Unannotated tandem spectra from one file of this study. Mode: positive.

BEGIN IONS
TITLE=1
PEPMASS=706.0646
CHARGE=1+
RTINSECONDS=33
405.0067 34
204.0859 999
186.0753 261
168.0648 114
138.0545 108
97.0280 73
END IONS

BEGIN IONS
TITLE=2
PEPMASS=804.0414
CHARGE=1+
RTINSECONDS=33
405.0100 103
359.0927 56
351.1739 49
204.0859 999
186.0755 112
168.0646 47
150.9828 47
72.9570 47
END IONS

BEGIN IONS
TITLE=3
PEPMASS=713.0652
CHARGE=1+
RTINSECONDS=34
342.0409 100
340.0460 457
338.0486 521
336.0516 178
289.0395 83
287.0429 553
285.0459 999
283.0487 371
232.0422 46
230.0456 37
179.0398 277
177.0427 242
END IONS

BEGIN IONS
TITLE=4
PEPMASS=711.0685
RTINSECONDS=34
523.3009 32
392.7578 31
391.0513 54
340.0458 211
338.0881 51
338.0489 703
336.0527 335
287.0429 287
285.0458 999
283.0490 693
232.0439 38
230.0461 58
179.0398 194
177.0429 282
END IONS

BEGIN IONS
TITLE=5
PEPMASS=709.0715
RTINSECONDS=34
338.0488 430
336.0506 582
285.0450 500
283.0484 999
254.7781 56
179.0403 85
177.0429 313
165.9927 54
141.1229 59
END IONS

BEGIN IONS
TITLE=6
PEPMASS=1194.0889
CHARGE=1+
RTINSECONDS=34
1101.8840 999
310.0836 649
310.0471 691
195.0983 739
194.2267 797
192.1629 666
145.8558 688
END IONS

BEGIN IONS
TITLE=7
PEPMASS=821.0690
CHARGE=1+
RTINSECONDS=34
674.0289 999
576.3342 454
237.6670 411
182.6413 481
125.4183 419
117.0592 363
67.1123 403
60.2705 397
END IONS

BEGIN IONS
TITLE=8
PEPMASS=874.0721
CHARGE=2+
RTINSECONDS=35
646.0127 999
620.2445 954
412.0932 837
205.5527 683
176.5698 611
END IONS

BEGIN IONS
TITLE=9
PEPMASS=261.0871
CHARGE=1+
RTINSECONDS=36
261.0871 999
224.8844 115
222.8883 194
220.0662 81
220.0184 877
202.0079 101
200.8589 64
164.9294 976
160.0342 125
159.8994 42
150.0131 64
142.9477 108
142.9000 119
140.9033 55
105.1099 76
104.9918 296
104.1067 46
94.0061 38
82.9446 751
80.9476 443
77.0912 36
64.0014 43
62.9818 86
END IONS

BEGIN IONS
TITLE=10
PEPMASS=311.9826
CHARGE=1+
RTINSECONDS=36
284.6839 77
225.0351 87
214.0062 295
196.8657 148
192.0245 122
176.0659 241
176.0280 889
164.9297 957
160.0455 87
160.0339 683
134.0185 780
82.9452 67
80.9476 999
END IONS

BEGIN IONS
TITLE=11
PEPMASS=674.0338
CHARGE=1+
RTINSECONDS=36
674.0309 999
591.5084 65
562.0024 220
470.9511 240
374.0308 88
373.6852 61
358.9267 151
294.8481 69
246.2033 65
106.1234 52
103.9638 60
60.0797 51
56.0594 72
END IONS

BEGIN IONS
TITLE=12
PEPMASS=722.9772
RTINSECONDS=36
473.1518 806
364.8837 999
216.9207 922
117.9341 823
64.0437 641
60.0408 661
END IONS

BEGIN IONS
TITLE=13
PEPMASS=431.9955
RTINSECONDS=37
374.0353 999
296.0649 34
296.0075 94
258.1083 70
227.9545 116
226.9501 125
169.9853 126
160.0338 443
159.9673 38
158.9635 82
133.0856 31
120.0028 55
90.9765 45
END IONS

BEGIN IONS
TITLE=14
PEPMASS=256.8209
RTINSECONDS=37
160.0339 774
140.0676 322
133.0857 150
121.0064 572
120.0029 999
82.9443 127
80.9476 339
END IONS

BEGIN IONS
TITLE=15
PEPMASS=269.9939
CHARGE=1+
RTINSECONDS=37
134.0183 999
END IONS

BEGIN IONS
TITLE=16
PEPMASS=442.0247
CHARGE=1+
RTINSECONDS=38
374.0352 999
169.9850 36
END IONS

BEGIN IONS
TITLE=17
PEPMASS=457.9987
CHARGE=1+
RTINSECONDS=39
390.0095 999
374.0338 311
359.4180 178
210.0819 214
145.9048 198
65.9001 177
51.9894 144
END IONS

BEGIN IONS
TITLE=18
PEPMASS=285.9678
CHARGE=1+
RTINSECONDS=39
180.9041 159
174.0703 123
149.9926 999
52.0411 96
END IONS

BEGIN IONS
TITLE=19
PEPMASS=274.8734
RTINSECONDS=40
190.9107 51
177.0235 31
122.9240 999
END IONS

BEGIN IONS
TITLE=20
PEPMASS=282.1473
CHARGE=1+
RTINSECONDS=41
282.1473 140
250.1764 971
234.7585 83
216.0104 80
200.0453 77
170.1915 77
150.0765 84
142.9473 999
137.0612 85
74.8768 70
END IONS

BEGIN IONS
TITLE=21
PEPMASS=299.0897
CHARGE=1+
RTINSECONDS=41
237.7810 999
185.3201 798
140.0564 977
108.8297 770
104.9046 741
98.8010 700
94.3315 739
76.8474 696
71.2279 688
58.5526 608
52.3925 698
END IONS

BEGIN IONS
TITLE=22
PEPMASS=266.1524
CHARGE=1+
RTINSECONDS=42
229.9804 999
123.0747 658
122.0709 763
115.0752 730
50.9837 446
END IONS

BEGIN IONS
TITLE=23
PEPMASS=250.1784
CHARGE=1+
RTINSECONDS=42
250.1766 999
205.2178 30
200.9164 25
114.8923 60
107.0658 24
91.1033 24
81.9970 26
END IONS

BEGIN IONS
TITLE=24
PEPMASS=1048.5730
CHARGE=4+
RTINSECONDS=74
3877.2590 999
3654.6052 930
2285.3716 992
1936.7111 903
1689.1208 936
1112.7579 883
705.4613 659
690.2473 811
684.9708 707
641.2132 664
638.7420 932
596.8690 727
568.9008 653
506.9715 733
506.8782 633
472.9561 606
456.6598 603
421.0023 583
338.2773 558
305.4137 596
END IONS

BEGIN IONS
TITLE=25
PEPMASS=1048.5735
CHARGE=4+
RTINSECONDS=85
1900.9780 999
1069.8987 955
854.9514 882
359.7052 813
345.8685 705
END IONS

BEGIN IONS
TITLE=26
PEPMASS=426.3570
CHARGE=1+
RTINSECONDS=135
426.3556 999
288.7989 116
256.9444 110
251.3185 121
234.7326 126
228.8337 99
181.9705 105
85.0282 128
75.9280 83
END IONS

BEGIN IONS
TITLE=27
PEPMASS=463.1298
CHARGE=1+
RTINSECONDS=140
320.3524 217
299.0614 712
244.1641 204
223.0629 999
126.0332 170
56.0622 164
END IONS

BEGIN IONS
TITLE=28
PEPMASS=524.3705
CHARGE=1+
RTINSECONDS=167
524.3661 82
257.7567 47
231.6544 50
198.6983 48
184.0726 999
151.2515 50
77.5407 40
77.1866 41
54.2542 38
53.6651 36
52.3846 34
51.1591 34
END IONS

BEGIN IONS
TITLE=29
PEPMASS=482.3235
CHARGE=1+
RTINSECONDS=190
415.9843 159
341.3052 999
160.0878 171
62.0601 271
END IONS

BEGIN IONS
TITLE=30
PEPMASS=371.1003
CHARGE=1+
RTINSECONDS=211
355.0677 999
329.7729 276
285.0119 348
234.2600 279
134.1257 273
91.0569 294
END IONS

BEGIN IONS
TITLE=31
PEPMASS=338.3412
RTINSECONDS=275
338.3412 262
325.2979 103
142.9476 999
90.9482 102
51.0246 71
END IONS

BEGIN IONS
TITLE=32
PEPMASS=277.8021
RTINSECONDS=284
277.8011 999
138.3668 225
134.9796 245
61.6532 228
59.6784 211
57.0703 211
55.7235 205
END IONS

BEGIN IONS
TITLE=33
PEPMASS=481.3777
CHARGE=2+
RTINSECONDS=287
455.3960 200
386.8701 197
357.9570 196
341.3522 637
338.1474 186
259.4800 204
220.8511 168
185.7927 191
173.1872 183
168.8456 177
160.0418 999
158.6947 181
137.7706 191
99.4337 191
98.4962 162
96.5640 173
66.9880 169
END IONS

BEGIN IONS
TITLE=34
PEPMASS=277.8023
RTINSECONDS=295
277.8017 999
269.7903 177
269.2893 141
268.2980 168
260.1766 95
171.2132 84
168.9622 85
156.1742 196
107.0048 81
89.9253 75
85.1009 124
74.8976 74
74.0598 116
71.0854 198
57.0700 94
END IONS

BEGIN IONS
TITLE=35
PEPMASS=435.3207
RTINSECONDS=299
373.8358 999
167.0984 857
149.0221 860
141.1178 756
END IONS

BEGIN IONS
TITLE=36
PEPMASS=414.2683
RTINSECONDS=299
414.2694 583
360.2776 106
248.1963 100
218.9420 136
147.8983 100
120.9658 999
END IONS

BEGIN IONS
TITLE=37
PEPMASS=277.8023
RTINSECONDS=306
277.8013 999
269.2878 220
166.8580 221
156.1752 182
85.1013 211
82.0837 176
71.0850 181
61.8859 186
60.9398 156
END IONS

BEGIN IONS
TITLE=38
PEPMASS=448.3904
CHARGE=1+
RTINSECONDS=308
430.3792 999
165.0905 137
164.0823 94
END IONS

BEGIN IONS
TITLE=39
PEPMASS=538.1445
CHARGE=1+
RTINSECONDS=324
523.9124 118
410.7657 158
299.0585 730
225.0433 125
223.0626 999
END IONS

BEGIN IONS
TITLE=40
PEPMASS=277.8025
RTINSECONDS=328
277.8026 999
217.0076 409
189.8421 394
82.8948 372
END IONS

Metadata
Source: Homo sapiens
MS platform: Thermo Q Exactive Orbitrap
Preparation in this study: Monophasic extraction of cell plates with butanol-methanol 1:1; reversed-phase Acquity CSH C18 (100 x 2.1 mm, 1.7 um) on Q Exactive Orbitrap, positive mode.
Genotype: THEM6 overexpression
Material: prostate cancer cells
Extract: butanol-methanol 1:1
Strain: CWR22res
Run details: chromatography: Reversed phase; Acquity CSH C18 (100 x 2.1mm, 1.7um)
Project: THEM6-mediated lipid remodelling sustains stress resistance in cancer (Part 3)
